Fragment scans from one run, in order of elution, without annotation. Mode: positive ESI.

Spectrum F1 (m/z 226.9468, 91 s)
225.192  8
209.151  14
209.111  12
193.085  10
181.045  9
180.100  14
169.075  12
158.965  100
156.103  12
154.073  11
144.951  10
139.053  11
124.037  17
108.987  24

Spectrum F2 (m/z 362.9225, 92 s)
226.952  27
175.034  15
158.964  100

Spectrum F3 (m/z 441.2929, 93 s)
441.297  64
330.143  8
327.080  4
315.157  9
313.074  16
273.082  6
251.139  12
230.079  5
213.121  10
175.034  100
116.069  5

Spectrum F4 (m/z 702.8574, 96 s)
480.128  5
479.125  25
396.114  8
328.082  4
327.079  11
249.060  4
176.038  6
175.034  100

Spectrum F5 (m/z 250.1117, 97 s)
223.157  8
178.134  19
175.034  21
166.062  6
138.065  5
130.064  5
111.073  6
110.070  100
102.127  12
95.059  6

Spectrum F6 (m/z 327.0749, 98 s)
213.123  21
187.107  8
186.124  7
176.037  6
175.034  100
141.101  8
116.070  37

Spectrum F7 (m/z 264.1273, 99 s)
261.125  6
191.084  5
167.080  5
155.080  15
154.073  15
147.043  6
136.075  43
119.049  9
113.070  9
108.051  14
107.048  100
98.059  8
97.968  16
96.043  6

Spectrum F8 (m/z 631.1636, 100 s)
479.124  15
327.079  11
176.038  7
175.034  100

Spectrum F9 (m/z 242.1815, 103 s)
226.163  16
225.160  81
197.165  34
197.128  11
170.105  11
169.097  9
152.143  28
141.102  100
114.041  17
113.106  85
113.034  41
112.075  42
96.080  10
95.048  10

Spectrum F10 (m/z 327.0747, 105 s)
214.126  10
213.123  65
187.107  23
186.124  27
176.038  6
175.034  78
169.096  10
141.101  27
130.064  6
127.086  19
117.073  7
116.070  100
98.059  7
98.023  6

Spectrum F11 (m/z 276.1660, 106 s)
259.145  17
231.150  5
231.113  7
220.088  17
203.085  6
192.094  13
191.085  7
186.127  6
175.086  12
121.084  8
120.080  100
112.075  6
103.053  9

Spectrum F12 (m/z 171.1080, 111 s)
146.059  16
140.048  17
132.044  31
130.065  100
129.045  13
128.049  46
118.065  51
117.055  11
115.054  25
114.090  34
111.985  18
103.053  26
98.094  15
97.063  19

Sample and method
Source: Photorhabdus or Xenorhabdus
Acquired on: impact
Preparation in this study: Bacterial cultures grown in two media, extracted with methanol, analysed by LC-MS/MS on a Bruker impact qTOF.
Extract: methanol
Material: bacterial culture extract
Method: Bruker impact qTOF LC-MS/MS
Data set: PhotoXeno Thai screen
